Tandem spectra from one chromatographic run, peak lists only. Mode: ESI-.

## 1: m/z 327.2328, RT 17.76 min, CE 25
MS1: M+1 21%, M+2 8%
M/Z Height
75.0078 48
283.2421 100
301.2091 37

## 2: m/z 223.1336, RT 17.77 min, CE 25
M/Z Height
144.9092 14
146.8980 44
161.8847 39
162.8921 94
176.8361 22
179.1072 52
181.1221 30
190.8868 60
198.8291 13
223.1333 100

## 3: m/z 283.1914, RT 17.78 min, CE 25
M/Z Height
110.9457 10
167.9002 8
221.1892 15
239.2008 14
265.1812 27
283.1950 100

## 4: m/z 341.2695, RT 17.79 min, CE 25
M/Z Height
75.0076 100
110.9461 19
115.9192 18
230.2515 27
239.0401 29
263.9991 19
281.0874 51
283.2640 43
297.2433 62
341.2704 33

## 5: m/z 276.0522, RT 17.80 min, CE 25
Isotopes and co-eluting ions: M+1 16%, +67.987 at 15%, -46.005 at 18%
M/Z Height
98.4602 7
104.1897 7
128.6766 8
208.0642 100
221.3145 7
231.3414 8
234.1993 8
271.6808 8

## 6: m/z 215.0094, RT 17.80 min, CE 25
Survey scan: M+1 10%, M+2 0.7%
M/Z Height
182.8592 1
215.0092 100

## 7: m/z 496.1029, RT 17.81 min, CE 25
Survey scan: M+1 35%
M/Z Height
110.9437 34
168.0581 34
227.8655 37
227.8870 39
301.2190 47
332.0725 32
358.6570 28
458.1313 100
460.1265 60
496.1022 78

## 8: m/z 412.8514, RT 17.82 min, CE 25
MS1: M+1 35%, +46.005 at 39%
M/Z Height
152.0623 39
164.1651 40
168.0650 41
301.2035 100
301.2426 92
351.6654 44
356.8609 78
375.2817 42

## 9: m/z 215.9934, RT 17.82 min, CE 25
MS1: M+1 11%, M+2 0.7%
M/Z Height
125.8722 1
144.0082 2
157.8622 1
215.9931 100

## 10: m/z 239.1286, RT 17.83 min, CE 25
M/Z Height
102.9558 100
147.9726 16
151.1121 16
188.9549 12
195.1025 18
195.1375 74
195.1735 18
223.0277 31
239.1281 45

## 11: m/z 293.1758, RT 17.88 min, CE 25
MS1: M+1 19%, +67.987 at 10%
M/Z Height
193.1591 11
208.0637 9
220.1466 17
221.1542 72
236.1050 100
249.1855 10
293.1781 69

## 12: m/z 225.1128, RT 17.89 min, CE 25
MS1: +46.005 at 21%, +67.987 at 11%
M/Z Height
76.9840 12
148.8998 15
163.1124 12
163.8856 13
164.8954 19
181.1226 15
181.1594 14
192.8895 16
207.1016 21
225.1129 100

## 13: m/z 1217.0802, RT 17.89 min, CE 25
M/Z Height
255.2331 38
292.0835 49
301.2007 100
301.2419 86
303.2339 60
326.2630 40
433.8047 41

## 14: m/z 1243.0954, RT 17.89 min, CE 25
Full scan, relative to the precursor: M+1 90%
M/Z Height
78.6778 100
84.4489 66
94.2548 73
116.4587 75
126.2251 76
126.2354 76
231.3358 74
303.2314 90
529.7037 78

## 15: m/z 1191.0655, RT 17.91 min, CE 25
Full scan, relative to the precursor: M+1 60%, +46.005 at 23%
M/Z Height
85.0705 16
86.9973 15
234.9169 17
245.9778 16
888.9337 22
1151.1902 21
1191.0598 100

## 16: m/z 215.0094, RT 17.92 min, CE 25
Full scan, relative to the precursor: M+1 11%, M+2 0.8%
M/Z Height
182.8586 1
215.0092 100

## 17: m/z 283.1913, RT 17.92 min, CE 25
M/Z Height
165.1148 8
221.1898 11
239.2007 16
265.1801 16
283.1952 100

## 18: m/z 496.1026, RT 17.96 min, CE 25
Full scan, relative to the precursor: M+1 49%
M/Z Height
301.2259 65
440.0772 20
458.1281 100
460.1276 41
496.1018 77

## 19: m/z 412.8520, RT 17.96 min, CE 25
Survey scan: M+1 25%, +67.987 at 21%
M/Z Height
126.2254 64
138.5952 58
175.0392 59
227.3266 65
227.3489 92
301.2264 100
356.8617 86
403.5118 64

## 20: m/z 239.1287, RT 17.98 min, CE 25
M/Z Height
102.9558 100
110.9443 17
167.1428 16
195.1027 14
195.1380 79
195.1732 13
223.0287 25
239.1288 57

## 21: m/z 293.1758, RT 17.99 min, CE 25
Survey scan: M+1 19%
M/Z Height
193.1595 16
208.0641 9
220.1466 17
221.1290 3
221.1541 65
236.1050 100
236.1324 3
237.1131 2
249.1862 8
293.1779 71

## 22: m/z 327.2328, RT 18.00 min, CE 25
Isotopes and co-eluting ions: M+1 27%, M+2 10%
M/Z Height
75.0076 34
145.9307 23
221.0121 22
243.1357 21
283.2433 100
301.2267 75

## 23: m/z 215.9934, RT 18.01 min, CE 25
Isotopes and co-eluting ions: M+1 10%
M/Z Height
144.0080 2
157.8621 1
215.9931 100

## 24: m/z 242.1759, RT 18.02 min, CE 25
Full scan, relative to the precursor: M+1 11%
M/Z Height
115.9195 5
124.8702 5
160.8409 11
162.8388 8
173.9070 4
225.1494 14
236.2887 5
242.1758 100

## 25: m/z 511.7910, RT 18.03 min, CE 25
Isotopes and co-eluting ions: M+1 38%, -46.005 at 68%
M/Z Height
104.1359 50
227.1189 100
227.1407 82
301.2261 91

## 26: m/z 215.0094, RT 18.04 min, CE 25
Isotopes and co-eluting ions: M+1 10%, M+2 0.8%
M/Z Height
182.8588 1
215.0092 100

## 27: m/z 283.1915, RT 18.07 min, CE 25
M/Z Height
81.9051 7
168.0770 9
221.1905 10
231.2917 8
239.2009 11
240.8710 10
265.1806 15
283.1942 100

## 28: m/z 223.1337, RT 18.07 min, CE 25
M/Z Height
146.8977 23
161.8847 47
162.8927 58
176.8360 26
179.0708 22
179.1071 36
179.1422 13
181.1226 19
190.8877 50
223.1332 100

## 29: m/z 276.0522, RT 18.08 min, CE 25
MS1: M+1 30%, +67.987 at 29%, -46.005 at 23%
M/Z Height
88.9788 9
120.9794 10
208.0645 100
221.0182 7
233.2775 8

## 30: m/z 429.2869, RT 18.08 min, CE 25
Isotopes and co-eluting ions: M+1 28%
M/Z Height
83.0490 96
88.9888 62
99.0076 100
168.0816 59
339.7040 76

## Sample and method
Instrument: Thermo Q Exactive Plus Orbitrap
Method: negative mode, reversed phase C18
Run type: pooled QC
Sample: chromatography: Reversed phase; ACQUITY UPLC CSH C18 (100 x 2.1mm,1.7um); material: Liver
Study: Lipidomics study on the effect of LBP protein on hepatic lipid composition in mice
